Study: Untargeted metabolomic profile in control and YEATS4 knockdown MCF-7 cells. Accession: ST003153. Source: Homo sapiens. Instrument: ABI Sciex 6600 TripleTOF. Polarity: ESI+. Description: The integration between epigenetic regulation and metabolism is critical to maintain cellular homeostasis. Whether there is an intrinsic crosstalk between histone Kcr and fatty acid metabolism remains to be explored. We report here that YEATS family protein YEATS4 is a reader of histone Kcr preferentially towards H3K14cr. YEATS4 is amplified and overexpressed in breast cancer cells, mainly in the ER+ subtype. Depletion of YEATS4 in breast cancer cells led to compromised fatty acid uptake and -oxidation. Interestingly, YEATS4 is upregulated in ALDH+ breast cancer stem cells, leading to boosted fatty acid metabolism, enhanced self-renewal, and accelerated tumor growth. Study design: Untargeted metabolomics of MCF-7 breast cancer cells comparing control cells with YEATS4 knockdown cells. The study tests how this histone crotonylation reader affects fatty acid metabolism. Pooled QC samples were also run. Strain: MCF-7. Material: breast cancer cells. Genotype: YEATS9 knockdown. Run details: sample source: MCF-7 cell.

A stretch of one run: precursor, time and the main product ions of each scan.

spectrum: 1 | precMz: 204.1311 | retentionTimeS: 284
         Product m/z    RelativeIntensity
=========================================
              60.083                 5.08
              85.032               100.00
$$$$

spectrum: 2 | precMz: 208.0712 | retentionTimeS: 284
         Product m/z    RelativeIntensity
=========================================
              60.083                 4.44
              85.030               100.00
$$$$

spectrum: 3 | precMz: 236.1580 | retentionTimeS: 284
         Product m/z    RelativeIntensity
=========================================
              61.013                50.00
              64.910                50.00
              69.031                50.00
              86.102                50.00
              87.043                50.00
              98.060                50.00
             104.075               100.00
             106.978                50.00
             112.013                50.00
             112.884                50.00
             122.099                50.00
             123.067                50.00
             124.040                50.00
             128.077                50.00
             137.072                50.00
             149.067                50.00
             154.063                50.00
             155.133                50.00
             166.134                42.85
             167.097                50.00
             167.826                42.85
             168.021                42.85
             170.102                42.85
             171.123                42.85
             172.036                42.85
             172.137                50.00
             172.961                42.85
             173.072                42.85
             173.214                42.85
             175.087                50.00
             176.110                42.85
             177.144                42.85
             190.152               100.00
             199.114                50.00
             208.178               100.00
             212.016                50.00
$$$$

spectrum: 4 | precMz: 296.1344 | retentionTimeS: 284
         Product m/z    RelativeIntensity
=========================================
              46.071                20.00
              57.071                20.00
              72.087                20.00
              83.975                20.00
              85.046                20.00
              87.055                20.00
              91.057                60.01
              99.062                20.00
             133.063                39.99
             136.075               100.00
             137.092                20.00
             149.024                79.98
             154.079                20.00
             156.039                39.99
             160.039                20.00
             165.061                20.00
             174.068                20.00
             179.990                20.00
             191.087                17.14
             194.940                17.14
             195.995                20.00
             196.913                17.14
             198.021                20.00
             199.126                17.14
             199.820                20.00
             202.787                17.14
             204.794                17.14
             206.775                17.14
             208.050                20.00
             213.081                17.14
             213.260                17.14
             214.040                20.00
             216.031                20.00
             232.015                20.00
             237.097                20.00
             282.730                20.00
$$$$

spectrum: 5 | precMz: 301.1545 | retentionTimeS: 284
         Product m/z    RelativeIntensity
=========================================
              98.979                66.65
             116.056                33.33
             123.063               100.00
             130.936                66.65
             134.075                33.33
             149.000                33.33
             163.086                33.33
             170.060                66.65
             181.085                33.33
             200.914                33.33
             203.152                33.33
             207.020                28.56
             207.218                33.33
             211.074                33.33
             214.796                28.56
             215.750                28.56
             215.963                66.65
             216.083                28.56
             217.202                28.56
             217.780                28.56
             218.804                28.56
             218.947                33.33
             220.756                28.56
             224.183                28.56
             224.853                28.56
             225.053                28.56
             226.075                33.33
             227.113                28.56
             227.779                33.33
             228.254                28.56
             229.143                28.56
             232.015                28.56
             233.920                28.56
             241.986                33.33
             281.238                33.33
             301.152                33.33
$$$$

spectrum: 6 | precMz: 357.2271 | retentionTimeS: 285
         Product m/z    RelativeIntensity
=========================================
              70.069               100.00
              85.068                33.33
              85.991                33.33
              95.913                33.33
             101.997                33.33
             112.146                33.33
             116.076                66.65
             132.106                66.65
             143.120                33.33
             147.080                33.33
             154.940                33.33
             158.086                33.33
             161.102                33.33
             166.184                33.33
             169.140                66.65
             197.134                33.33
             228.029                33.33
             244.134                33.33
             251.046                66.65
             254.019                66.65
             255.010                28.56
             255.140                28.56
             256.774                28.56
             256.970                28.56
             257.978                33.33
             260.125                28.56
             260.996                28.56
             272.036                33.33
             274.796                33.33
             298.063                33.33
             311.115                33.33
             316.023                33.33
             330.059                33.33
             332.894                33.33
             350.808                66.65
             355.083                33.33
$$$$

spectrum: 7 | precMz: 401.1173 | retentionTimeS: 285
         Product m/z    RelativeIntensity
=========================================
              70.067                47.31
              75.102                11.83
             136.010                11.83
             141.106                23.66
             142.142                11.83
             147.986                35.50
             158.979                11.83
             169.099                59.13
             174.007                11.83
             176.043                11.83
             185.132                11.83
             185.970                11.83
             198.785                11.83
             202.026                11.83
             206.022                23.66
             214.958                11.83
             215.144                11.83
             220.040               100.00
             221.030                11.83
             230.001                11.83
             233.147                11.83
             238.050                23.66
             250.081                11.83
             252.797                11.83
             253.231                11.83
             256.943                11.83
             270.053                11.83
             272.026                23.66
             284.064                11.83
             285.805                11.83
             288.212                23.66
             298.056                11.83
             300.056                11.83
             305.212                11.83
             339.136                23.66
             356.090                23.66
$$$$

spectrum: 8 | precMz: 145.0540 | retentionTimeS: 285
         Product m/z    RelativeIntensity
=========================================
              43.020                28.91
              44.052                 8.26
              48.934                 8.26
              50.066                 8.26
              53.908                 8.26
              55.058                 9.63
              59.090                 8.26
              59.984                 8.26
              60.900                 8.26
              62.931               100.00
              70.984                 8.26
              77.029                 8.26
              80.959                 8.26
              81.989                 8.26
              83.055                 8.26
              84.100                 8.26
              85.087                28.91
              87.867                 8.26
              95.119                 8.26
              97.908                 8.26
              99.097                 9.63
             101.903                 8.26
             102.024                 8.26
             103.959                 8.26
             110.091                 8.26
             111.069                 8.26
             114.008                 8.26
             115.058                 8.26
             115.840                 8.26
             116.091                 8.26
             117.059                 8.26
             118.071                 8.26
             119.940                 8.26
             121.946                 8.26
             124.014                 9.63
             131.961                 9.63
$$$$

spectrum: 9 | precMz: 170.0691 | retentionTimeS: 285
         Product m/z    RelativeIntensity
=========================================
              41.015                 4.49
              44.982                 4.49
              48.035                 4.49
              48.984                 4.49
              56.973                 5.24
              62.930                10.47
              65.045                 5.24
              70.070                10.47
              77.047                 5.24
              83.059                10.47
              85.016                 5.24
              93.058                 5.24
              96.073                 5.24
              97.013                20.95
              99.028                10.47
             106.066                 5.24
             111.087                 5.24
             116.108                 4.49
             116.849                 4.49
             117.058                 4.49
             118.886                 4.49
             122.935                 4.49
             123.884                 4.49
             124.094                10.47
             124.977                 4.49
             126.849                 4.49
             127.127                 4.49
             128.950                 4.49
             132.178                 4.49
             135.059                 5.24
             137.900                 4.49
             138.047                10.47
             139.049               100.00
             140.065                 4.49
             141.859                 4.49
             152.062                15.71
$$$$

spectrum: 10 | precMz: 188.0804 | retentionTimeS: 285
         Product m/z    RelativeIntensity
=========================================
              41.041                 6.40
              56.975                 6.40
              58.066                12.81
              58.995                12.81
              65.040                19.20
              72.083                40.55
              82.064                 6.40
              84.091                 6.40
              85.011                 6.40
              87.025                 6.40
              91.057                 6.40
              97.013                12.81
              99.030                68.90
             100.078                19.20
             102.930                 6.40
             103.930                 6.40
             106.070                 6.40
             107.079                12.81
             114.104                 6.40
             115.062                 6.40
             117.067                 6.40
             118.069                19.20
             127.066                 5.49
             129.018                 5.49
             129.892                 5.49
             130.946                 5.49
             131.051                 5.49
             131.947                 5.49
             132.047                 5.49
             138.048                 6.40
             139.046               100.00
             140.058                32.01
             144.084                 6.40
             152.057                45.43
             160.997                 6.40
             170.070                98.34
$$$$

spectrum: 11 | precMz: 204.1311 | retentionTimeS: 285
         Product m/z    RelativeIntensity
=========================================
              60.083                 8.67
              85.036               100.00
$$$$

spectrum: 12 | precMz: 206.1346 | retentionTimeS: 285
         Product m/z    RelativeIntensity
=========================================
              60.083                 5.40
              85.030               100.00
              86.035                 7.46
              87.035                10.09
$$$$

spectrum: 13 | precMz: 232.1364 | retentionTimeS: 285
         Product m/z    RelativeIntensity
=========================================
              43.020                 4.59
              44.977                 4.59
              57.037                 5.36
              58.039                 5.36
              60.083                10.71
              72.081                21.42
              82.999                10.71
              85.032               100.00
              86.035                26.78
              87.037                21.42
              98.024                10.71
              99.098                 5.36
             107.069                 5.36
             111.004                 5.36
             124.000                 5.36
             127.091                 5.36
             134.045                 5.36
             145.096                 5.36
             146.108                10.71
             150.810                 5.36
             152.078                 5.36
             156.018                 4.59
             157.063                 4.59
             159.111                 4.59
             160.849                 4.59
             161.958                 4.59
             163.049                 4.59
             163.202                 4.59
             164.160                 4.59
             166.040                 5.36
             168.103                 4.59
             169.017                 4.59
             170.110                 4.59
             170.995                 4.59
             184.047                 5.36
             232.133                 5.36
$$$$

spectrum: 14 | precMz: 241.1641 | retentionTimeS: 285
         Product m/z    RelativeIntensity
=========================================
              58.066                16.08
              70.066                 2.45
              72.080                 0.83
              84.082                 9.81
              98.097                 2.21
              98.978                19.64
             126.096                 0.89
             128.109                 4.64
             144.106                 1.50
             168.107                 2.00
             196.103                 8.86
             241.165               100.00
$$$$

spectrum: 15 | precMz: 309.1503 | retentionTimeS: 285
         Product m/z    RelativeIntensity
=========================================
             122.075                47.56
             170.070               100.00
             188.081                43.65
             241.168                10.07
$$$$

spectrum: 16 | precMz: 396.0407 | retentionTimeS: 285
         Product m/z    RelativeIntensity
=========================================
             122.075                59.13
             152.057                 6.50
             170.068               100.00
             188.079                47.07
             214.959                 6.50
             216.065                 6.50
             256.046                 6.50
             314.040                19.35
             355.118                 6.50
$$$$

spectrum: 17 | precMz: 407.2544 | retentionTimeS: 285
         Product m/z    RelativeIntensity
=========================================
              85.029                14.81
             145.052                 5.67
             204.131               100.00
$$$$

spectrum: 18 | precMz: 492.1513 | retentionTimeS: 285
         Product m/z    RelativeIntensity
=========================================
              60.084                 4.56
              85.029                 6.84
             204.127               100.00
             410.060                 4.56
             451.118                 4.56
$$$$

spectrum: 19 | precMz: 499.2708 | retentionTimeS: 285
         Product m/z    RelativeIntensity
=========================================
              52.002                50.00
              65.892                42.85
              87.079                50.00
             110.078               100.00
             221.109                50.00
             239.129                50.00
             249.104                50.00
             259.976                50.00
             267.114               100.00
             273.989                50.00
             301.162                50.00
             310.707                50.00
             314.033                50.00
             314.965                50.00
             322.154                50.00
             352.203                50.00
             360.136                50.00
             368.181                50.00
             378.027                42.85
             378.144                42.85
             379.041                42.85
             381.077                42.85
             382.073                50.00
             384.737                42.85
             386.235                42.85
             387.795                42.85
             388.019                42.85
             389.976                42.85
             391.084                42.85
             392.984                42.85
             436.076                50.00
             439.033                50.00
             439.151                50.00
             481.255               100.00
             482.239                50.00
             499.268               100.00
$$$$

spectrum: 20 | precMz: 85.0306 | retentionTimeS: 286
         Product m/z    RelativeIntensity
=========================================
              41.006                12.08
              42.037               100.00
              43.021                14.10
              44.060                14.10
              44.998                28.20
              47.055                12.08
              49.949                12.08
              51.046                12.08
              51.894                14.10
              53.994                12.08
              55.021                12.08
              57.035                14.10
              59.035                12.08
              59.984                12.08
              60.909                12.08
              64.052                12.08
              64.957                12.08
              66.917                12.08
              68.024                12.08
              70.064                12.08
              70.959                12.08
              72.951                12.08
              73.083                12.08
              73.943                12.08
              76.972                12.08
              79.026                12.08
              80.004                12.08
              81.011                12.08
              85.030                28.20
$$$$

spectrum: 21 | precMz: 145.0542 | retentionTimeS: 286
         Product m/z    RelativeIntensity
=========================================
              40.020                 8.22
              40.996                 9.59
              43.022                 9.59
              43.961                 8.22
              44.985                 8.22
              45.966                 8.22
              46.946                 8.22
              47.051                 8.22
              47.997                 8.22
              49.965                 8.22
              50.975                 8.22
              52.998                 8.22
              54.035                 9.59
              56.051                19.18
              57.043                 9.59
              58.064                 8.22
              59.071                 8.22
              62.930               100.00
              67.926                 8.22
              81.029                 9.59
              84.081                28.76
              85.032                28.76
              86.069                 8.22
              99.977                 8.22
             101.872                 8.22
             102.032                 8.22
             103.912                 8.22
             104.143                 9.59
             110.132                 8.22
             115.142                 8.22
             116.123                 8.22
             118.076                 9.59
             119.024                 8.22
             120.061                 8.22
             120.970                 8.22
             131.968                 9.59
$$$$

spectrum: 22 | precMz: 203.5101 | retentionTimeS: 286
         Product m/z    RelativeIntensity
=========================================
              60.083                 4.25
              85.032               100.00
$$$$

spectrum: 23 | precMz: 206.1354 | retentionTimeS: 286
         Product m/z    RelativeIntensity
=========================================
              60.083                12.45
              85.030               100.00
              86.034                38.53
              87.035                62.21
$$$$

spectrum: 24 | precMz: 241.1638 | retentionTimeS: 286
         Product m/z    RelativeIntensity
=========================================
              58.066                18.47
              70.068                 2.97
              72.082                 0.74
              84.083                 9.67
              98.097                 2.11
              98.978                12.76
             128.109                 5.40
             144.104                 1.57
             168.109                 1.22
             196.105                 7.28
             213.168                 0.79
             241.165               100.00
$$$$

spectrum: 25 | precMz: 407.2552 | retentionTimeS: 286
         Product m/z    RelativeIntensity
=========================================
              85.030                 9.33
             145.052                 5.36
             204.131               100.00
$$$$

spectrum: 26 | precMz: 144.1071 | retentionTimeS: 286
         Product m/z    RelativeIntensity
=========================================
              43.956                 6.12
              58.068                24.05
              58.980                15.31
              75.947                 6.12
              84.082               100.00
              85.030                 9.19
              95.066                 6.12
              96.069                 6.12
             102.970                12.24
             113.030                 6.12
             129.082                 9.19
             144.110                 6.12
$$$$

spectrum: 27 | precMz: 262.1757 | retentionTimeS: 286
         Product m/z    RelativeIntensity
=========================================
              59.050                 6.96
              60.082                 5.01
              85.030               100.00
             145.053                 5.79
$$$$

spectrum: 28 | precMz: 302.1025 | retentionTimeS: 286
         Product m/z    RelativeIntensity
=========================================
              56.964                 6.66
              59.052                 4.44
              71.087                 4.44
              85.032                37.72
              98.979               100.00
             100.113                 4.44
             102.971                 4.44
             109.104                 4.44
             116.987                 4.44
             118.088                 4.44
             133.001                 6.66
             142.917                 4.44
             144.107                 4.44
             147.015                 4.44
             147.988                28.52
             154.940                 6.66
             172.014                 8.87
             172.948                11.10
             174.023                 8.87
             176.041                 6.66
             183.002                19.65
             192.042                 4.44
             201.016                 6.66
             202.023                11.10
             204.128                 6.66
             206.020                 8.87
             220.032                30.59
             241.997                 4.44
             243.035                 4.44
             260.973                 4.44
             262.173                 6.66
$$$$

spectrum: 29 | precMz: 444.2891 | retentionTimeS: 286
         Product m/z    RelativeIntensity
=========================================
              85.029                 6.16
             204.126               100.00
             241.163                15.21
$$$$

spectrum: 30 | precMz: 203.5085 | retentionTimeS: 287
         Product m/z    RelativeIntensity
=========================================
              60.083                 4.10
              85.032               100.00
$$$$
